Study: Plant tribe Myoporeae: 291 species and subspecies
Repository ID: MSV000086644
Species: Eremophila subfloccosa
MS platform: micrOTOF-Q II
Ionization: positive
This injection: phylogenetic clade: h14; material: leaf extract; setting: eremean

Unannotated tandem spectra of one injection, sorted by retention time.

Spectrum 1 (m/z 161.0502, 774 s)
strong (>30%): 91.0546 115.0545
medium (5-30%): 79.0549 105.0696 116.0593 117.0694 118.0703 133.0662
weak (<5%): 63.0217 65.0383 92.0554 103.0555 143.0506

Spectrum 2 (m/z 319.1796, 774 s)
strong (>30%): 301.1798
medium (5-30%): 71.0989 81.0695 147.0829 161.0915 191.0680 191.1038 207.0940 229.1239 245.1137 257.1940 260.1771 302.1759 303.2176

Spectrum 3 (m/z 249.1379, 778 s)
strong (>30%): 83.0488 95.0131
medium (5-30%): 93.0688 96.0161 119.0829 129.0691 147.0776
weak (<5%): 81.0704 91.0570 121.1007 125.0581 148.0834 151.0696

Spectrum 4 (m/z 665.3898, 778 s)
strong (>30%): 191.0721 205.0848 259.1317 315.1954
medium (5-30%): 192.0709 203.0674 206.0893 219.0986 220.1055 245.1166 260.1350 297.1800 316.1974 317.2038

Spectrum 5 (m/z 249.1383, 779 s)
strong (>30%): 83.0488 95.0126
medium (5-30%): 81.0671 96.0151 119.0859 121.1001 129.0689 147.0796
weak (<5%): 79.0536 84.0523 93.0712 105.0677 148.0878 151.0731

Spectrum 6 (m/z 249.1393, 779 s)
strong (>30%): 83.0484 95.0127 147.0797
medium (5-30%): 96.0178 119.0850 121.1018 129.0671
weak (<5%): 79.0534 81.0693 91.0538 93.0708 148.0845

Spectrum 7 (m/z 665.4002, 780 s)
strong (>30%): 191.0709 205.0856 259.1338 315.1968
medium (5-30%): 203.0705 206.0841 219.1008 231.1015 245.1134 260.1321 271.2033 316.1977
weak (<5%): 269.1895 317.2020

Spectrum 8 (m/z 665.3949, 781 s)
strong (>30%): 191.0699 205.0872 259.1317 315.1962
medium (5-30%): 111.1168 161.0905 203.0712 219.0986 220.1066 231.1065 245.1137 260.1369 316.2007 317.2056

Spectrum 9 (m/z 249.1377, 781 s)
strong (>30%): 83.0488 95.0125
medium (5-30%): 91.0545 96.0157 119.0837 121.1001 129.0715 147.0795
weak (<5%): 79.0550 81.0698 84.0512 93.0694 125.0561 151.0772

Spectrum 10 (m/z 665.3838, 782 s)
strong (>30%): 191.0695 205.0849 259.1329 315.1920
medium (5-30%): 192.0741 203.0703 219.1004 220.1030 231.0976 245.1170 260.1319 271.2039 316.1940 316.2298

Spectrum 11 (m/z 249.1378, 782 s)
strong (>30%): 83.0480 95.0125
medium (5-30%): 81.0674 91.0547 96.0146 119.0854 121.0996 129.0680 147.0794
weak (<5%): 79.0516 97.0624 105.0690 125.0621 148.0862

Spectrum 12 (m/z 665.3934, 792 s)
strong (>30%): 191.0715 205.0860 259.1328 315.1962 316.2000
medium (5-30%): 203.0688 206.0863 215.1441 219.0995 245.1107 260.1375 271.2054 297.1859 611.3879

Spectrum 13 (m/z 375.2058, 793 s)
strong (>30%): 83.0486 95.0498 201.1265 315.1895
medium (5-30%): 67.0523 119.0832 133.0988 173.1303 175.1449 191.1415 202.1273 292.1972 297.1741 302.1783

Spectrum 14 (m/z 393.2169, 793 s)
strong (>30%): 376.2581
medium (5-30%): 95.0482 119.0841 133.0998 175.1490 191.1454 201.1263 209.1577 219.1416 237.1425 255.1559 297.1718 298.1736 377.2601

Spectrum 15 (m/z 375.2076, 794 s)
strong (>30%): 83.0487 95.0482 201.1277 315.1954
medium (5-30%): 67.0536 95.0842 119.0869 173.1298 177.1264 191.1431 202.1277 269.1888 302.1839 316.1981

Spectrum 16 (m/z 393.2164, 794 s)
strong (>30%): 95.0481 175.1466 191.1419 201.1247 219.1353 297.1720 376.2566 377.2586
medium (5-30%): 95.0811 119.0841 133.1007 173.1275 202.1337 315.1955

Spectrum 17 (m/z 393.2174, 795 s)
strong (>30%): 95.0480 133.0994 191.1440 201.1266 219.1359 297.1717 376.2588
medium (5-30%): 119.0858 175.1496 209.1587 220.1390 251.1635 255.1562 377.2621

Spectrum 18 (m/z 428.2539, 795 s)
strong (>30%): 95.0481 113.0963 191.1418 201.1266 219.1375 237.1465 269.1862 297.1716 315.1928 375.2157
medium (5-30%): 95.0835 203.1372 255.1565 298.1756

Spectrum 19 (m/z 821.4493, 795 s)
strong (>30%): 297.1702 375.2159 393.2257
medium (5-30%): 113.0941 175.1495 201.1301 298.1826 309.1660 315.1916 316.1922 333.2051 357.2134 376.2191 394.2314

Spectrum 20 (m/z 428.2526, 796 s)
strong (>30%): 95.0494 113.0962 175.1475 191.1427 201.1272 219.1393 237.1475 297.1730 315.1947 375.2169
medium (5-30%): 202.1280 269.1905 298.1778 333.2020

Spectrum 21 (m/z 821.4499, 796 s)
strong (>30%): 297.1733 315.1945 333.2081 375.2196 393.2263
medium (5-30%): 113.0970 175.1499 201.1262 298.1780 309.1667 323.1837 357.2068 376.2171 394.2261

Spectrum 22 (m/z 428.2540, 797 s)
strong (>30%): 95.0494 113.0956 175.1447 191.1428 201.1277 219.1359 237.1483 297.1752 315.1949 375.2146
medium (5-30%): 95.0838 119.0856 269.1877 376.2189

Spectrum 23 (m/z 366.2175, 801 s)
strong (>30%): 161.0960 191.0692 203.0698 205.0837
medium (5-30%): 145.0650 147.0801 159.0776 173.0934 189.0561 217.0854 219.0997 231.1043 247.1380 259.1335

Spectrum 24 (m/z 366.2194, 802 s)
strong (>30%): 159.0813 173.0980 191.0694 203.0704 205.0856
medium (5-30%): 69.0697 145.0641 161.0945 206.0877 215.1432 217.0864 219.0996 231.1039 259.1357

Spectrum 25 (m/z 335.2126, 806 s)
strong (>30%): 161.0951 205.0857
medium (5-30%): 147.0781 187.0743 191.0702 206.0940 219.1008
weak (<5%): 133.0641 162.0977 165.0549 175.1061 177.0571 192.0771 201.0924

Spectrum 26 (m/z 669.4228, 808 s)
strong (>30%): 205.0854 317.2102 335.2209
medium (5-30%): 206.0883 318.2140 336.2256
weak (<5%): 191.0703 219.0990 319.2172

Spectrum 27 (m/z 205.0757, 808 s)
strong (>30%): 91.0543 105.0694 107.0475 128.0616 131.0849 132.0557 133.0661 146.0715 159.0792 161.0952 187.0732
medium (5-30%): 119.0854 144.0552 145.0671

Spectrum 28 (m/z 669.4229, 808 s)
strong (>30%): 205.0851 317.2102 335.2209
medium (5-30%): 318.2144 336.2242
weak (<5%): 191.0700 206.0888 219.1025 319.2173

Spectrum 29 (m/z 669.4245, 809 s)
strong (>30%): 205.0854 317.2104 335.2207
medium (5-30%): 206.0894 318.2135 336.2240
weak (<5%): 191.0687 219.1010 319.2161

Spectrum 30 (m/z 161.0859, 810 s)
strong (>30%): 91.0540 105.0689 107.0491 131.0483 132.0570 133.0646 145.0651 146.0706
medium (5-30%): 77.0402 79.0536 115.0518 117.0677 121.0662 128.0616

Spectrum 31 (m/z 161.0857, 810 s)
strong (>30%): 105.0679 107.0490 121.0622 131.0495 132.0564 133.0630 146.0724
medium (5-30%): 77.0395 79.0542 91.0529 115.0517 128.0615 143.0800 145.0641

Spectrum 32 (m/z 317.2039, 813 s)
strong (>30%): 161.0954 187.0748 205.0858
medium (5-30%): 107.0494 121.0634 133.0638 147.0793 162.0983 173.0607 177.0526 188.0775 191.0692 206.0888 219.1004

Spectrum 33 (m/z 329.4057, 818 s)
strong (>30%): 268.0726 296.0677 314.0782
medium (5-30%): 269.0761 297.0706 315.0821
weak (<5%): 285.0759 298.0747 299.0552 313.0715

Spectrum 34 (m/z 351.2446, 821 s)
strong (>30%): 205.0841
medium (5-30%): 79.0559 93.0684 109.0638 119.0843 121.1021 133.1031 147.1195 161.0966 161.1322 187.0745 191.0807 206.0932 259.2023

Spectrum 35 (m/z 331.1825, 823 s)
strong (>30%): 268.0724 296.0689 297.0701 314.0779 329.1015
medium (5-30%): 269.0759 298.0742 315.0821 316.0778
weak (<5%): 136.0122 203.1035 270.0794 285.0728 299.0532

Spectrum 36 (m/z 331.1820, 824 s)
strong (>30%): 268.0717 269.0757 296.0662 297.0719 314.0786 315.0836 329.1014
medium (5-30%): 203.1093 298.0725 316.0841
weak (<5%): 133.0629 135.0395 270.0805 313.0678

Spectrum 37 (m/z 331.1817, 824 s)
strong (>30%): 268.0727 296.0688 297.0705 314.0776 315.0835 329.1011
medium (5-30%): 136.0142 203.1051 269.0786 270.0766 298.0701 303.1902 316.0882
weak (<5%): 298.1087

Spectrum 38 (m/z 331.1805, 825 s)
strong (>30%): 268.0720 269.0755 296.0705 297.0691 314.0768 315.0790 329.1011
medium (5-30%): 159.0779 187.1255 203.1086 270.0744 298.0746 313.1800 316.0885

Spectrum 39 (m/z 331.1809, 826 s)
strong (>30%): 268.0706 296.0679 297.0746 314.0794 315.0834 329.1026
medium (5-30%): 189.0893 203.1130 269.0806 286.0753 298.0738 303.1910 313.1773 316.0808

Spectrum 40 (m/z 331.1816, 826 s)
strong (>30%): 268.0714 296.0674 297.0718 314.0781 315.0834 329.1024
medium (5-30%): 159.0775 203.1063 213.1194 269.0742 269.1906 285.0735 298.0743 313.1815

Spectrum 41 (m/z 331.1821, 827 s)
strong (>30%): 268.0754 269.0788 269.1863 296.0676 297.0699 314.0767 315.0807 329.1010
medium (5-30%): 203.1070 213.1275 270.1914 298.0738 313.1889 316.0805

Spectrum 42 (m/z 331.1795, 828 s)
strong (>30%): 213.1274 268.0728 269.0729 269.1910 296.0685 297.0682 314.0766 315.0776 329.1023
medium (5-30%): 199.1105 211.1123 214.1306 270.1917 313.1798

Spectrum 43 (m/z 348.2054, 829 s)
strong (>30%): 269.1875 313.1748 331.1856
medium (5-30%): 93.0758 187.0819 211.1109 213.1252 225.1255 229.1051 239.1049 259.2068 270.1922 295.1644 314.1979

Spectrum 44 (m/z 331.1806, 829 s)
strong (>30%): 213.1263 268.0731 269.1907 296.0694 297.0750 314.0780 329.1010
medium (5-30%): 199.1115 225.1249 239.1421 253.1624 269.0774 313.1770 315.0816

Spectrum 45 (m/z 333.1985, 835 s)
strong (>30%): 161.0944 205.0832
medium (5-30%): 147.0787 173.0567 175.0727 177.0560 187.0752 189.0898 191.0699 215.1424 219.1034 271.1977 315.2002 333.2008

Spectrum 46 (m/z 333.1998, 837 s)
strong (>30%): 161.0942 205.0839
medium (5-30%): 147.0770 173.0928 177.0496 187.0775 189.0935 191.0704 201.1380 206.0933 215.1422 219.0994 271.2033 315.2081

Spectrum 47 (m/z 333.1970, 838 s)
strong (>30%): 161.0934 205.0835
medium (5-30%): 175.1100 187.0715 189.0894 191.0680 201.0980 215.1406 216.1647 219.0997 225.1128 269.1827 271.2137 315.1967

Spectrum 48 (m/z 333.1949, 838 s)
strong (>30%): 161.0958 205.0851
medium (5-30%): 165.0556 175.1119 187.0782 189.0953 191.0688 201.1239 215.1406 217.0909 219.0993 229.1619 271.2038 315.1911

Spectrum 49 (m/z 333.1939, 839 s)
strong (>30%): 161.0948 191.0702 205.0836 215.1389
medium (5-30%): 175.0825 175.1105 187.0779 189.1078 201.1263 216.1415 229.1658 245.1196 271.2015 315.1867

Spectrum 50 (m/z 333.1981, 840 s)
strong (>30%): 205.0830 215.1449
medium (5-30%): 147.0788 161.0963 173.1012 175.0722 187.0724 191.0705 201.1232 219.1018 257.1076 257.1626 271.2027 315.1985

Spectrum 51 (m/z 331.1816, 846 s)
strong (>30%): 187.1123 203.1057
medium (5-30%): 145.0638 147.0798 159.0819 161.0569 161.0954 175.0786 175.1088 189.0909 204.1114 215.1089 296.0672 329.0985

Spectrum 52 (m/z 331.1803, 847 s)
strong (>30%): 159.0798 187.1104 203.1057
medium (5-30%): 133.0646 145.0632 147.0798 161.0591 161.0956 175.0764 175.1084 189.0904 201.1240 204.1107 215.1061

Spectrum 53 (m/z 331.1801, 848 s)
strong (>30%): 159.0793 161.0950 187.1106 189.0890 203.1057
medium (5-30%): 133.0635 147.0804 161.0578 175.0757 175.1105 188.1105 201.1256 204.1096 215.1044

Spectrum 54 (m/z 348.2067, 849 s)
strong (>30%): 203.1063
medium (5-30%): 159.0770 161.0932 175.0721 175.1081 187.1111 189.0895 201.1260 204.1096 215.1025 257.1882 313.1769
weak (<5%): 161.0617 173.0965

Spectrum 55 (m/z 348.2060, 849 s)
strong (>30%): 203.1058
medium (5-30%): 159.0783 161.0932 175.0753 175.1097 187.1119 189.0896 201.1244 204.1093 215.1077 215.1426 257.1906 331.1810
weak (<5%): 147.0804

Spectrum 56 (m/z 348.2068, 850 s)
strong (>30%): 203.1059
medium (5-30%): 159.0795 161.0981 175.0755 175.1096 187.1111 189.0895 201.1261 204.1097 215.1059 257.1898 313.1784
weak (<5%): 109.0997 133.0630

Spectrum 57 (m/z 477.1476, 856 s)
strong (>30%): 353.1039 477.1510
medium (5-30%): 131.0490 213.1032 327.0857 354.0964 447.1524
weak (<5%): 277.2337 447.0980 462.1180 463.1108

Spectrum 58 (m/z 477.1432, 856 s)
strong (>30%): 353.1019
medium (5-30%): 137.0562 338.0852 354.1084 443.2383 447.1128 462.1226
weak (<5%): 131.0451 315.1089 340.0829

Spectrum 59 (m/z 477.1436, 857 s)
strong (>30%): 353.1020
medium (5-30%): 135.0398 338.0907 353.3101 354.1004 462.1339
weak (<5%): 205.0891 208.0817 309.0831 354.2384 462.1805

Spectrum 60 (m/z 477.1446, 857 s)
strong (>30%): 353.1007
medium (5-30%): 354.1075 355.1093
weak (<5%): 135.0436 163.0688 245.1143 339.0786 353.2726 419.1201 447.1187

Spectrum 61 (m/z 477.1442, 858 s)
strong (>30%): 353.1037
medium (5-30%): 338.0754 354.1040 462.1311
weak (<5%): 135.0446 315.0853 322.0695 341.0872 355.1120 429.1050 447.1796

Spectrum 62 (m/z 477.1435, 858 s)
strong (>30%): 353.1016
medium (5-30%): 338.0720 354.1030
weak (<5%): 135.0442 295.1664 325.0964 355.1387 419.3897 447.1013 462.1272 463.2330

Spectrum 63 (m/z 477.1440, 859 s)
strong (>30%): 353.1038
medium (5-30%): 338.0692 354.1060 448.1341
weak (<5%): 135.0382 165.0903 221.0698 261.9094 315.1095 316.2841 355.1074 429.0965 462.1176 475.1314

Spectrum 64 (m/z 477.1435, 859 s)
strong (>30%): 353.1024
medium (5-30%): 338.0809 354.1019 354.1522 355.1018 355.1417 462.1306
weak (<5%): 135.0436 215.1360 313.0698 337.0891 419.1241 447.1083

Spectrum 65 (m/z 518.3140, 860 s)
strong (>30%): 104.1068 184.0729
medium (5-30%): 86.0957 185.0696 185.0996 258.1077

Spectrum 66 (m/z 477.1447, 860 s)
strong (>30%): 353.1002 477.1505
medium (5-30%): 354.1039 462.1263
weak (<5%): 105.0843 135.0407 161.1031 171.0997 312.0532 338.0785 354.1827 445.1248 463.1796

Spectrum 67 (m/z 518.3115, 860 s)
strong (>30%): 104.1072 184.0724
medium (5-30%): 185.0756 258.1102
weak (<5%): 105.1070 500.3204

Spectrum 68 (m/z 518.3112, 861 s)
strong (>30%): 104.1063 184.0736
medium (5-30%): 258.1027 258.1765 500.3125
weak (<5%): 86.0981 123.1196 184.1504 335.2531

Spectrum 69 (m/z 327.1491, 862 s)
strong (>30%): 69.0692 83.0128 231.0659 245.0869 271.0996
medium (5-30%): 95.0849 227.0700 232.0654 241.0886 253.0835 257.0834 258.0840 267.1374 309.1511

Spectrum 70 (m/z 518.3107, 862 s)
strong (>30%): 104.1068 184.0717
medium (5-30%): 86.0973 105.1118 161.1063 185.0781 500.3084
weak (<5%): 89.8818 205.0803 258.1009 335.2522 500.3705

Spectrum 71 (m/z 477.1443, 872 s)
strong (>30%): 327.0856
medium (5-30%): 312.0618 328.0854 477.1461

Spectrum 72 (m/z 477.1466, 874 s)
strong (>30%): 327.0855
medium (5-30%): 312.0867 328.0888
weak (<5%): 327.2292 329.0942

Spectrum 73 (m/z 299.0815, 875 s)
strong (>30%): 117.0687 175.0726 284.0682
medium (5-30%): 131.0832 143.0864 157.0876 197.1303 201.1092 202.0956 225.1269 225.1913 243.1355 256.0753

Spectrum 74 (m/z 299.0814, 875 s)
strong (>30%): 256.0720 284.0672
medium (5-30%): 91.0558 131.0837 133.0633 143.0852 162.1073 175.0703 187.0767 189.1255 225.1246 243.1403 285.0665 285.1100

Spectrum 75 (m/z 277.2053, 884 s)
strong (>30%): 79.0540 93.0702 107.0863
medium (5-30%): 67.0554 77.0368 81.0692 91.0555 94.0720 95.0845 109.0993 119.0842 121.1013 135.1161 149.1310

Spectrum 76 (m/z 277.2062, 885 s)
strong (>30%): 79.0542 81.0699 93.0692 107.0839
medium (5-30%): 67.0546 77.0355 91.0540 94.0713 95.0854 105.0690 109.0992 119.0845 121.0984 135.1179

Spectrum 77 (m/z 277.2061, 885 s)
strong (>30%): 79.0536 93.0694 121.1005
medium (5-30%): 67.0538 77.0391 81.0675 83.0861 91.0556 95.0872 105.0716 107.0855 119.0866 133.1001 135.1139

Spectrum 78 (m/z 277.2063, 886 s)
strong (>30%): 79.0532 91.0536 93.0696 107.0843
medium (5-30%): 67.0526 69.0691 77.0380 81.0705 94.0727 95.0863 105.0691 109.1031 121.1002 135.1187

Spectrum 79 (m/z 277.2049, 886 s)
strong (>30%): 79.0541 81.0693 93.0696 107.0858 121.1010 135.1159
medium (5-30%): 67.0530 69.0708 83.0847 91.0536 95.0841 105.0677 109.0970 149.1360

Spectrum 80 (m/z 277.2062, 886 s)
strong (>30%): 79.0530 93.0696
medium (5-30%): 67.0538 77.0399 81.0675 83.0853 91.0534 95.0857 105.0709 107.0868 109.1021 121.1025 135.1157 149.1295

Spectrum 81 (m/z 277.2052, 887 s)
strong (>30%): 79.0540 81.0695 91.0527 93.0700 95.0859 107.0868
medium (5-30%): 67.0549 69.0676 77.0365 105.0712 119.0854 121.1012 135.1157 149.1338

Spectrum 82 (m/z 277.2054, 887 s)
strong (>30%): 79.0542 93.0696 107.0854 121.1005
medium (5-30%): 67.0546 69.0688 77.0389 81.0711 91.0546 94.0724 95.0836 105.0709 109.0990 135.1145

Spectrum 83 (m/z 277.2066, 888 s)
strong (>30%): 79.0530 91.0545 93.0697 107.0854
medium (5-30%): 67.0538 69.0698 77.0376 81.0675 94.0723 95.0841 105.0703 109.1009 121.0996 135.1169

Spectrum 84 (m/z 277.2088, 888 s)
strong (>30%): 79.0541 93.0693 107.0843
medium (5-30%): 67.0536 69.0679 77.0380 81.0686 91.0544 94.0698 95.0857 109.1002 119.0842 121.1018 135.1171

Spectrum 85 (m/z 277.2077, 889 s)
strong (>30%): 79.0532 93.0688
medium (5-30%): 67.0534 69.0705 77.0387 81.0699 91.0529 94.0736 95.0892 105.0695 107.0851 121.1008 133.1031 135.1185

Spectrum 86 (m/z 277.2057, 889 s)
strong (>30%): 79.0531 93.0696 107.0857 135.1126
medium (5-30%): 67.0550 77.0370 80.0576 81.0690 91.0541 94.0719 95.0826 105.0691 121.0998 133.1072

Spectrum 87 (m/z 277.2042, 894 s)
strong (>30%): 79.0536 81.0685 91.0533 93.0697 107.0855
medium (5-30%): 67.0542 77.0373 83.0831 94.0756 95.0869 121.0999 133.0968 135.1178 147.1147

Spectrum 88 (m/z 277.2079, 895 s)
strong (>30%): 79.0536 91.0530 93.0689 107.0854
medium (5-30%): 67.0573 77.0392 81.0681 94.0746 95.0853 105.0754 109.1013 121.0990 133.1000 135.1154

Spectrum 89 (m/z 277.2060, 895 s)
strong (>30%): 79.0535 91.0542 93.0694 107.0857 121.0992 135.1166
medium (5-30%): 67.0567 69.0695 77.0378 80.0558 81.0713 95.0850 108.0872 109.1016

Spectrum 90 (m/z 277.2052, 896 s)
strong (>30%): 79.0537 93.0704 107.0851 121.1011
medium (5-30%): 67.0524 69.0699 77.0416 81.0717 91.0530 95.0491 95.0838 105.0676 133.0985 135.1162

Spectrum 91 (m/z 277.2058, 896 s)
strong (>30%): 79.0538 93.0700 107.0849 121.1010
medium (5-30%): 67.0547 69.0681 77.0380 81.0686 91.0540 95.0840 105.0703 109.1025 133.0990 135.1156
